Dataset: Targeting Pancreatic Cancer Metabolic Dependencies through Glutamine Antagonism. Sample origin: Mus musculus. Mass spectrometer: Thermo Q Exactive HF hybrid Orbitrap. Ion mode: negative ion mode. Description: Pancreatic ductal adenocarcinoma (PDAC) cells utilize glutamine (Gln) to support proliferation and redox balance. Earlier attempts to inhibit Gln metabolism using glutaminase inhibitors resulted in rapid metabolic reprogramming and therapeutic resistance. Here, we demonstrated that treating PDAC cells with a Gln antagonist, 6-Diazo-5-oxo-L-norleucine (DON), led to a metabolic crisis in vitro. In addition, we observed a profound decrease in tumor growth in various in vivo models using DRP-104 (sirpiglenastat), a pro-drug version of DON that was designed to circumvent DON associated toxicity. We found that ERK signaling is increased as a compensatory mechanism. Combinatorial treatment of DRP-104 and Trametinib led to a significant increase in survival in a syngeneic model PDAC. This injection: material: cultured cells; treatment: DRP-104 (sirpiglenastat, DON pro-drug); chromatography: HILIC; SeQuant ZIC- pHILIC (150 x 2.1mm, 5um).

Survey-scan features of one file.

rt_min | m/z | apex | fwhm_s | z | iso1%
12.99 | 76.957 | 3.5e4 | 12 | - | -
12.99 | 138.979 | 3.5e4 | 12 | - | -
12.99 | 157.123 | 2.9e4 | 21 | - | -
13.02 | 232.924 | 1.8e5 | 19 | - | -
13.02 | 94.963 | 1.4e5 | 15 | - | -
13.02 | 96.976 | 1.1e5 | 21 | - | -
13.02 | 193.034 | 5.6e4 | 34 | - | -
13.02 | 292.890 | 3.2e4 | 17 | - | -
13.02 | 121.827 | 3.1e4 | 5 | - | -
13.02 | 121.872 | 3.1e4 | 10 | - | -
13.02 | 121.850 | 2.7e4 | 15 | - | -
13.04 | 333.166 | 1.2e5 | 11 | - | -
13.04 | 313.930 | 3.5e4 | 20 | - | -
13.04 | 77.993 | 3.0e4 | 5 | - | -
13.06 | 114.935 | 1.8e5 | 63 | - | -
13.06 | 121.866 | 4.3e4 | 9 | - | -
13.06 | 194.939 | 3.9e4 | 25 | - | -
13.06 | 121.844 | 3.7e4 | 7 | - | -
13.06 | 235.953 | 3.4e4 | 26 | - | -
13.06 | 530.170 | 2.9e4 | 16 | - | -
13.06 | 243.023 | 2.9e4 | 14 | - | -
13.08 | 162.959 | 4.5e4 | 24 | - | -
13.08 | 166.015 | 3.5e4 | 26 | - | -
13.08 | 144.981 | 3.4e4 | 7 | - | -
13.08 | 239.016 | 3.4e4 | 12 | - | -
13.08 | 78.966 | 3.4e4 | 43 | - | -
13.08 | 100.984 | 2.8e4 | 74 | - | -
13.10 | 362.049 | 5.8e4 | 15 | - | -
13.10 | 150.030 | 4.0e4 | 13 | - | -
13.10 | 177.040 | 3.9e4 | 43 | - | -
13.10 | 121.824 | 3.6e4 | 14 | - | -
13.10 | 77.969 | 3.6e4 | 11 | - | -
13.10 | 77.992 | 3.3e4 | 7 | - | -
13.10 | 228.950 | 3.3e4 | 12 | - | -
13.10 | 76.957 | 3.2e4 | 17 | - | -
13.10 | 140.071 | 2.6e4 | 20 | - | -
13.13 | 94.996 | 1.1e5 | 14 | - | -
13.13 | 96.976 | 1.0e5 | 15 | - | -
13.13 | 89.041 | 7.3e4 | 74 | - | -
13.13 | 172.024 | 4.5e4 | 38 | - | -
13.13 | 77.970 | 3.8e4 | 9 | - | -
13.13 | 229.075 | 3.2e4 | 14 | - | -
13.15 | 121.846 | 5.3e4 | 8 | - | -
13.15 | 77.992 | 4.6e4 | 18 | - | -
13.15 | 77.981 | 3.7e4 | 13 | - | -
13.15 | 116.927 | 3.4e4 | 28 | - | -
13.15 | 76.981 | 3.3e4 | 38 | - | -
13.15 | 166.092 | 3.3e4 | 46 | - | -
13.15 | 206.046 | 2.9e4 | 33 | - | -
13.17 | 563.076 | 6.6e4 | 14 | - | -
13.17 | 77.993 | 5.5e4 | 9 | - | -
13.17 | 82.953 | 4.5e4 | 50 | - | -
13.19 | 74.990 | 1.8e5 | 160 | - | -
13.19 | 121.826 | 6.1e4 | 6 | - | -
13.19 | 77.971 | 5.5e4 | 8 | - | -
13.19 | 77.982 | 3.8e4 | 7 | - | -
13.19 | 152.985 | 3.3e4 | 20 | - | -
13.19 | 437.031 | 2.9e4 | 14 | - | -
13.21 | 667.123 | 1.1e5 | 10 | 1 | 28
13.21 | 377.022 | 1.1e5 | 13 | 1 | 11
13.21 | 121.868 | 6.6e4 | 12 | - | -
13.21 | 241.011 | 6.5e4 | 15 | - | -
13.21 | 333.950 | 6.1e4 | 12 | 1 | 21
13.21 | 515.008 | 3.7e4 | 13 | - | -
13.21 | 194.905 | 3.5e4 | 24 | - | -
13.21 | 167.057 | 3.4e4 | 26 | - | -
13.21 | 168.049 | 3.2e4 | 28 | - | -
13.21 | 371.014 | 3.1e4 | 10 | - | -
13.21 | 152.995 | 3.1e4 | 14 | - | -
13.24 | 126.904 | 1.2e5 | 20 | - | -
13.24 | 77.970 | 6.0e4 | 9 | - | -
13.24 | 121.846 | 5.1e4 | 18 | - | -
13.24 | 487.378 | 3.7e4 | 9 | - | -
13.24 | 689.105 | 3.5e4 | 10 | 1 | 22
13.26 | 103.002 | 1.3e5 | 10 | - | -
13.26 | 203.833 | 1.2e5 | 273 | - | -
13.26 | 94.962 | 8.4e4 | 10 | - | -
13.26 | 77.992 | 5.1e4 | 5 | - | -
13.26 | 334.502 | 4.7e4 | 8 | - | -
13.26 | 77.968 | 3.8e4 | 10 | - | -
13.26 | 111.007 | 3.6e4 | 55 | - | -
13.26 | 114.055 | 2.8e4 | 35 | - | -
13.28 | 191.019 | 8.7e4 | 20 | - | -
13.28 | 246.072 | 6.0e4 | 12 | - | -
13.28 | 121.821 | 5.9e4 | 6 | - | -
13.28 | 331.625 | 4.8e4 | 8 | - | -
13.28 | 91.005 | 4.5e4 | 17 | - | -
13.28 | 157.122 | 4.0e4 | 29 | - | -
13.28 | 166.014 | 2.9e4 | 14 | - | -
13.30 | 336.998 | 7.6e4 | 14 | - | -
13.30 | 346.125 | 5.5e4 | 8 | - | -
13.30 | 77.969 | 4.9e4 | 7 | - | -
13.30 | 195.999 | 3.6e4 | 30 | - | -
13.32 | 80.964 | 1.4e5 | 43 | - | -
13.32 | 336.999 | 1.0e5 | 12 | - | -
13.32 | 115.002 | 7.3e4 | 5 | - | -
13.32 | 134.864 | 6.8e4 | 7 | - | -
13.32 | 116.933 | 6.0e4 | 136 | - | -
13.32 | 453.017 | 4.8e4 | 8 | - | -
13.32 | 258.945 | 4.0e4 | 16 | - | -
13.32 | 411.035 | 3.6e4 | 14 | - | -
13.32 | 196.928 | 2.8e4 | 8 | - | -
13.34 | 236.987 | 1.1e5 | 9 | - | -
13.34 | 593.087 | 7.6e4 | 13 | 1 | 20
13.34 | 300.978 | 4.5e4 | 8 | - | -
13.34 | 314.964 | 4.2e4 | 12 | - | -
13.34 | 414.975 | 3.2e4 | 7 | - | -
13.34 | 235.991 | 3.0e4 | 12 | - | -
13.34 | 235.912 | 3.0e4 | 13 | - | -
13.37 | 312.890 | 1.4e5 | 8 | - | -
13.37 | 294.879 | 4.9e4 | 8 | - | -
13.37 | 121.822 | 4.8e4 | 12 | - | -
13.37 | 454.980 | 4.3e4 | 7 | - | -
13.37 | 174.988 | 4.0e4 | 11 | - | -
13.37 | 378.980 | 3.7e4 | 15 | - | -
13.37 | 386.954 | 3.7e4 | 8 | - | -
13.37 | 175.945 | 3.4e4 | 9 | - | -
13.37 | 330.900 | 2.9e4 | 7 | - | -
13.37 | 327.061 | 2.7e4 | 21 | - | -
13.37 | 489.040 | 2.6e4 | 13 | - | -
13.39 | 374.845 | 9.6e4 | 9 | 1 | 13
13.39 | 416.964 | 9.3e4 | 7 | - | -
13.39 | 163.024 | 4.0e4 | 31 | - | -
13.39 | 95.975 | 4.0e4 | 24 | - | -
13.39 | 380.944 | 3.7e4 | 13 | - | -
13.39 | 519.050 | 3.7e4 | 12 | - | -
13.39 | 174.904 | 3.6e4 | 25 | - | -
13.39 | 429.018 | 2.8e4 | 15 | - | -
13.41 | 132.984 | 1.5e5 | 7 | - | -
13.41 | 211.000 | 9.6e4 | 29 | - | -
13.41 | 326.987 | 8.1e4 | 17 | - | -
13.41 | 121.846 | 5.3e4 | 9 | - | -
13.41 | 161.044 | 4.8e4 | 14 | - | -
13.43 | 121.825 | 6.8e4 | 5 | - | -
13.43 | 254.988 | 3.9e4 | 12 | - | -
13.43 | 425.038 | 3.7e4 | 16 | - | -
13.43 | 316.876 | 3.3e4 | 20 | - | -
13.43 | 156.935 | 3.0e4 | 21 | - | -
13.45 | 176.978 | 1.6e5 | 12 | - | -
13.45 | 194.995 | 1.6e5 | 8 | - | -
13.45 | 94.996 | 8.6e4 | 18 | - | -
13.45 | 121.847 | 7.8e4 | 7 | - | -
13.45 | 77.993 | 6.9e4 | 7 | - | -
13.45 | 272.946 | 4.5e4 | 21 | - | -
13.45 | 91.037 | 4.4e4 | 34 | - | -
13.45 | 77.970 | 4.4e4 | 13 | - | -
13.48 | 96.950 | 1.6e5 | 11 | - | -
13.48 | 394.845 | 1.6e5 | 46 | - | -
13.48 | 266.967 | 7.7e4 | 14 | - | -
13.48 | 179.098 | 6.9e4 | 7 | - | -
13.48 | 339.199 | 6.8e4 | 84 | - | -
13.48 | 115.024 | 6.3e4 | 16 | - | -
13.48 | 77.969 | 5.8e4 | 16 | - | -
13.48 | 259.097 | 5.0e4 | 17 | - | -
13.48 | 77.981 | 4.9e4 | 7 | - | -
13.48 | 194.895 | 4.6e4 | 11 | - | -
13.48 | 256.909 | 4.5e4 | 25 | - | -
13.48 | 196.894 | 4.0e4 | 13 | - | -
13.48 | 398.954 | 3.7e4 | 13 | - | -
13.48 | 423.159 | 3.6e4 | 38 | - | -
13.48 | 478.920 | 3.1e4 | 16 | - | -
13.50 | 321.062 | 1.7e5 | 12 | - | -
13.50 | 412.881 | 1.0e5 | 26 | - | -
13.50 | 316.953 | 9.4e4 | 20 | - | -
13.50 | 325.183 | 8.8e4 | 86 | - | -
13.50 | 311.168 | 8.0e4 | 85 | - | -
13.50 | 179.011 | 7.5e4 | 4 | - | -
13.50 | 436.826 | 6.9e4 | 22 | - | -
13.50 | 77.990 | 6.3e4 | 7 | - | -
13.50 | 77.967 | 6.2e4 | 7 | - | -
13.50 | 121.820 | 5.9e4 | 8 | - | -
13.50 | 454.837 | 5.1e4 | 32 | - | -
13.50 | 335.878 | 4.3e4 | 21 | - | -
13.50 | 178.939 | 4.2e4 | 19 | - | -
13.50 | 320.066 | 3.7e4 | 12 | - | -
13.50 | 237.979 | 3.6e4 | 9 | - | -
13.50 | 77.966 | 3.4e4 | 7 | - | -
13.50 | 78.002 | 3.0e4 | 10 | - | -
13.50 | 261.026 | 3.0e4 | 22 | - | -
13.50 | 285.018 | 2.9e4 | 15 | - | -
13.52 | 238.976 | 1.2e5 | 10 | - | -
13.52 | 161.044 | 1.2e5 | 14 | - | -
13.52 | 387.008 | 1.1e5 | 12 | - | -
13.52 | 121.822 | 9.0e4 | 7 | - | -
13.52 | 121.865 | 8.8e4 | 5 | - | -
13.52 | 87.007 | 8.0e4 | 18 | - | -
13.52 | 356.860 | 7.8e4 | 48 | - | -
13.52 | 121.843 | 6.8e4 | 5 | - | -
13.52 | 299.014 | 6.5e4 | 18 | - | -
13.52 | 98.972 | 5.8e4 | 32 | - | -
13.52 | 258.947 | 4.5e4 | 18 | - | -
13.52 | 78.004 | 4.3e4 | 12 | - | -
13.52 | 275.021 | 3.8e4 | 9 | - | -
13.52 | 135.943 | 3.4e4 | 39 | - | -
13.52 | 136.990 | 3.3e4 | 25 | - | -
13.52 | 199.000 | 3.1e4 | 13 | - | -
13.52 | 256.917 | 3.1e4 | 26 | - | -
13.52 | 201.037 | 2.9e4 | 16 | - | -
13.52 | 316.868 | 2.7e4 | 18 | - | -
13.52 | 77.985 | 2.7e4 | 12 | - | -
13.52 | 532.839 | 2.6e4 | 24 | - | -
13.54 | 277.032 | 1.2e5 | 16 | - | -
13.54 | 77.992 | 8.4e4 | 9 | - | -
13.54 | 77.969 | 7.5e4 | 9 | - | -
13.54 | 534.803 | 3.8e4 | 24 | - | -
13.54 | 77.958 | 3.5e4 | 8 | - | -
13.54 | 130.086 | 2.8e4 | 18 | - | -
13.56 | 308.056 | 9.4e4 | 93 | - | -
13.56 | 121.844 | 9.3e4 | 8 | - | -
13.56 | 121.867 | 8.4e4 | 6 | - | -
13.56 | 77.981 | 6.1e4 | 19 | - | -
13.56 | 91.005 | 4.6e4 | 41 | - | -
13.56 | 77.993 | 4.4e4 | 14 | - | -
13.56 | 72.992 | 3.5e4 | 15 | - | -
13.56 | 135.944 | 3.5e4 | 11 | - | -
13.56 | 364.064 | 3.0e4 | 9 | - | -
13.56 | 409.144 | 2.8e4 | 29 | - | -
13.58 | 512.821 | 1.1e5 | 18 | - | -
13.58 | 94.963 | 8.4e4 | 35 | - | -
13.58 | 121.822 | 8.3e4 | 6 | - | -
13.58 | 255.912 | 8.0e4 | 24 | - | -
13.58 | 336.886 | 6.9e4 | 50 | - | -
13.58 | 237.901 | 6.8e4 | 24 | - | -
13.58 | 434.863 | 5.9e4 | 24 | - | -
13.58 | 196.894 | 4.5e4 | 36 | - | -
13.58 | 254.839 | 4.5e4 | 21 | - | -
13.58 | 376.835 | 4.3e4 | 20 | - | -
13.58 | 238.899 | 4.2e4 | 29 | - | -
13.58 | 336.875 | 3.8e4 | 20 | - | -
13.58 | 236.836 | 3.7e4 | 21 | - | -
13.58 | 77.958 | 3.5e4 | 5 | - | -
13.58 | 266.087 | 3.3e4 | 17 | - | -
13.58 | 121.890 | 2.9e4 | 18 | - | -
13.58 | 78.003 | 2.8e4 | 5 | - | -
13.58 | 437.175 | 2.7e4 | 29 | - | -
13.58 | 496.793 | 2.6e4 | 26 | - | -
13.60 | 176.976 | 1.0e5 | 6 | - | -
13.60 | 133.042 | 1.0e5 | 12 | - | -
13.60 | 121.866 | 8.2e4 | 5 | - | -
13.60 | 194.994 | 7.4e4 | 11 | - | -
13.60 | 77.991 | 7.2e4 | 6 | - | -
13.60 | 77.968 | 6.8e4 | 5 | - | -
13.60 | 77.980 | 5.7e4 | 6 | - | -
13.60 | 474.811 | 5.6e4 | 26 | - | -
13.60 | 166.974 | 3.4e4 | 13 | - | -
13.60 | 121.801 | 3.1e4 | 23 | - | -
13.63 | 198.917 | 1.7e5 | 50 | - | -
13.63 | 487.373 | 5.0e4 | 5 | - | -
13.65 | 121.869 | 6.6e4 | 8 | - | -
13.65 | 194.898 | 6.0e4 | 7 | - | -
13.65 | 296.894 | 3.3e4 | 21 | - | -
13.67 | 77.993 | 5.1e4 | 9 | - | -
13.67 | 77.982 | 4.7e4 | 7 | - | -
13.67 | 121.827 | 3.6e4 | 6 | - | -
13.67 | 78.004 | 3.3e4 | 12 | - | -
13.69 | 78.970 | 1.8e5 | 15 | - | -
13.69 | 265.147 | 8.3e4 | 92 | - | -
13.69 | 121.847 | 6.5e4 | 7 | - | -
13.69 | 121.824 | 6.3e4 | 9 | - | -
13.69 | 77.993 | 6.2e4 | 9 | - | -
13.69 | 487.384 | 4.5e4 | 30 | - | -
13.72 | 77.970 | 6.6e4 | 10 | - | -
13.72 | 297.152 | 3.6e4 | 87 | - | -
13.74 | 165.018 | 1.4e5 | 30 | - | -
13.74 | 121.867 | 7.0e4 | 7 | - | -
13.74 | 203.066 | 5.5e4 | 14 | - | -
13.74 | 77.981 | 4.1e4 | 14 | - | -
13.76 | 564.796 | 1.2e5 | 14 | 1 | 37
13.76 | 77.992 | 6.5e4 | 5 | - | -
13.76 | 121.844 | 4.3e4 | 6 | - | -
13.78 | 121.824 | 6.4e4 | 12 | - | -
13.78 | 323.027 | 5.3e4 | 16 | - | -
13.78 | 157.122 | 4.3e4 | 37 | - | -
13.78 | 704.979 | 2.8e4 | 16 | - | -
13.80 | 685.004 | 8.1e4 | 19 | - | -
13.80 | 282.521 | 4.9e4 | 15 | 2 | 40
13.80 | 176.893 | 4.1e4 | 32 | - | -
13.80 | 686.967 | 3.4e4 | 15 | 1 | 37
13.80 | 77.994 | 2.7e4 | 7 | - | -
13.80 | 111.019 | 2.7e4 | 16 | - | -
13.82 | 564.811 | 1.8e5 | 21 | 1 | 19
13.82 | 121.825 | 6.1e4 | 4 | - | -
13.82 | 77.993 | 6.0e4 | 22 | - | -
13.82 | 566.295 | 4.7e4 | 18 | - | -
13.84 | 94.996 | 8.0e4 | 10 | - | -
13.84 | 587.027 | 6.6e4 | 18 | 1 | 22
13.84 | 643.023 | 5.4e4 | 15 | - | -
13.84 | 566.289 | 4.1e4 | 15 | - | -
13.86 | 77.970 | 5.4e4 | 10 | - | -
13.86 | 77.993 | 4.9e4 | 6 | - | -
13.86 | 77.982 | 3.7e4 | 18 | - | -
13.88 | 565.296 | 1.8e5 | 16 | - | -
13.88 | 114.935 | 1.7e5 | 20 | - | -
13.88 | 121.824 | 6.0e4 | 7 | - | -
13.88 | 121.869 | 5.5e4 | 14 | - | -
13.88 | 98.973 | 3.2e4 | 14 | - | -
13.90 | 78.945 | 1.4e5 | 22 | - | -
13.90 | 121.847 | 6.6e4 | 6 | - | -
13.90 | 77.971 | 5.3e4 | 13 | - | -
13.92 | 121.869 | 5.7e4 | 5 | - | -
13.95 | 96.986 | 1.5e5 | 24 | - | -
13.95 | 78.971 | 1.4e5 | 29 | - | -
13.95 | 189.051 | 1.3e5 | 10 | - | -
13.95 | 403.997 | 1.0e5 | 35 | - | -
13.95 | 121.846 | 4.8e4 | 11 | - | -
13.95 | 77.970 | 4.3e4 | 8 | - | -
13.95 | 114.900 | 2.9e4 | 80 | - | -
13.97 | 194.868 | 9.7e4 | 142 | - | -
13.97 | 96.950 | 8.0e4 | 8 | - | -
13.97 | 362.049 | 3.4e4 | 17 | - | -
13.97 | 319.042 | 3.0e4 | 23 | - | -
13.97 | 175.946 | 2.9e4 | 48 | - | -
13.97 | 169.097 | 2.7e4 | 44 | - | -
13.99 | 121.825 | 5.5e4 | 10 | - | -
13.99 | 77.971 | 4.6e4 | 19 | - | -
13.99 | 77.994 | 4.5e4 | 7 | - | -
13.99 | 77.982 | 3.1e4 | 5 | - | -
13.99 | 78.005 | 2.6e4 | 9 | - | -
14.03 | 121.848 | 6.5e4 | 17 | - | -
14.06 | 313.043 | 1.1e5 | 24 | 1 | 7
14.06 | 414.991 | 6.9e4 | 17 | - | -
14.06 | 77.972 | 5.1e4 | 5 | - | -
14.06 | 121.827 | 4.6e4 | 6 | - | -
14.06 | 487.391 | 3.4e4 | 10 | - | -
14.06 | 480.970 | 2.9e4 | 14 | - | -
14.06 | 404.998 | 2.8e4 | 33 | - | -
14.08 | 80.964 | 1.5e5 | 118 | - | -
14.08 | 271.999 | 1.0e5 | 18 | - | -
14.08 | 490.985 | 8.5e4 | 14 | 1 | 10
14.08 | 121.848 | 6.2e4 | 10 | - | -
14.08 | 121.871 | 5.1e4 | 6 | - | -
14.08 | 77.995 | 4.7e4 | 6 | - | -
14.08 | 77.983 | 3.4e4 | 15 | - | -
14.10 | 276.006 | 8.8e4 | 19 | - | -
14.10 | 452.976 | 8.8e4 | 18 | - | -
14.10 | 512.967 | 8.3e4 | 19 | 1 | 10
14.10 | 548.963 | 3.6e4 | 21 | - | -
14.12 | 135.970 | 1.9e5 | 86 | - | -
14.12 | 207.829 | 4.6e4 | 76 | - | -
14.12 | 181.013 | 3.8e4 | 21 | - | -
14.14 | 96.985 | 7.4e4 | 14 | - | -
14.14 | 317.098 | 6.4e4 | 14 | 1 | 9
14.14 | 258.946 | 5.6e4 | 8 | - | -
14.14 | 121.825 | 5.3e4 | 7 | - | -
14.14 | 121.869 | 5.2e4 | 8 | - | -
14.14 | 77.994 | 4.9e4 | 14 | - | -
14.16 | 174.937 | 3.9e4 | 32 | - | -
14.16 | 77.983 | 3.4e4 | 14 | - | -
14.16 | 199.000 | 3.2e4 | 13 | - | -
14.18 | 416.965 | 1.1e5 | 15 | 1 | 10
14.18 | 338.988 | 4.5e4 | 17 | - | -
14.18 | 77.971 | 4.2e4 | 9 | - | -
14.18 | 380.943 | 3.4e4 | 15 | - | -
14.18 | 653.037 | 3.0e4 | 13 | - | -
14.18 | 300.978 | 2.7e4 | 15 | - | -
14.18 | 77.968 | 2.7e4 | 18 | - | -
14.18 | 476.931 | 2.6e4 | 14 | - | -
14.20 | 519.050 | 6.6e4 | 10 | - | -
14.20 | 398.954 | 6.3e4 | 14 | - | -
14.20 | 336.999 | 6.0e4 | 18 | - | -
14.20 | 121.824 | 4.7e4 | 12 | - | -
14.20 | 378.980 | 4.5e4 | 18 | - | -
14.20 | 476.956 | 3.0e4 | 17 | - | -
14.22 | 121.849 | 5.0e4 | 6 | - | -
14.22 | 445.014 | 2.9e4 | 13 | - | -
14.25 | 205.831 | 1.3e5 | 276 | - | -
14.25 | 259.096 | 4.4e4 | 18 | - | -
14.25 | 308.977 | 3.4e4 | 23 | - | -
14.27 | 275.088 | 5.4e4 | 13 | - | -
14.29 | 121.846 | 5.0e4 | 6 | - | -
14.29 | 426.011 | 4.6e4 | 17 | - | -
14.29 | 91.037 | 4.5e4 | 18 | - | -
14.29 | 121.868 | 4.1e4 | 5 | - | -
14.31 | 94.996 | 8.3e4 | 33 | - | -
14.31 | 244.951 | 6.8e4 | 17 | - | -
14.31 | 315.878 | 4.5e4 | 50 | 1 | 19
14.31 | 372.064 | 4.2e4 | 13 | - | -
14.31 | 174.988 | 3.9e4 | 14 | - | -
14.31 | 342.928 | 2.9e4 | 13 | - | -
14.33 | 201.964 | 2.8e4 | 13 | - | -
14.33 | 114.901 | 2.7e4 | 32 | - | -
14.33 | 156.935 | 2.6e4 | 53 | - | -
14.35 | 368.058 | 6.4e4 | 14 | - | -
14.35 | 121.869 | 3.9e4 | 12 | - | -
14.35 | 121.847 | 3.7e4 | 12 | - | -
14.35 | 157.122 | 3.3e4 | 43 | - | -
14.37 | 132.866 | 1.3e5 | 44 | - | -
14.37 | 374.845 | 9.0e4 | 46 | 1 | 17
14.37 | 78.971 | 8.5e4 | 5 | - | -
14.37 | 121.826 | 4.0e4 | 6 | - | -
14.37 | 91.037 | 3.7e4 | 5 | - | -
14.37 | 77.994 | 3.7e4 | 5 | - | -
14.37 | 174.937 | 3.6e4 | 16 | - | -
14.40 | 96.951 | 1.5e5 | 6 | - | -
14.40 | 94.963 | 8.6e4 | 8 | - | -
14.40 | 174.904 | 4.8e4 | 6 | - | -
14.40 | 121.849 | 4.7e4 | 6 | - | -
14.40 | 91.005 | 4.7e4 | 8 | - | -
14.40 | 184.940 | 3.7e4 | 8 | - | -
14.40 | 340.939 | 3.5e4 | 30 | - | -
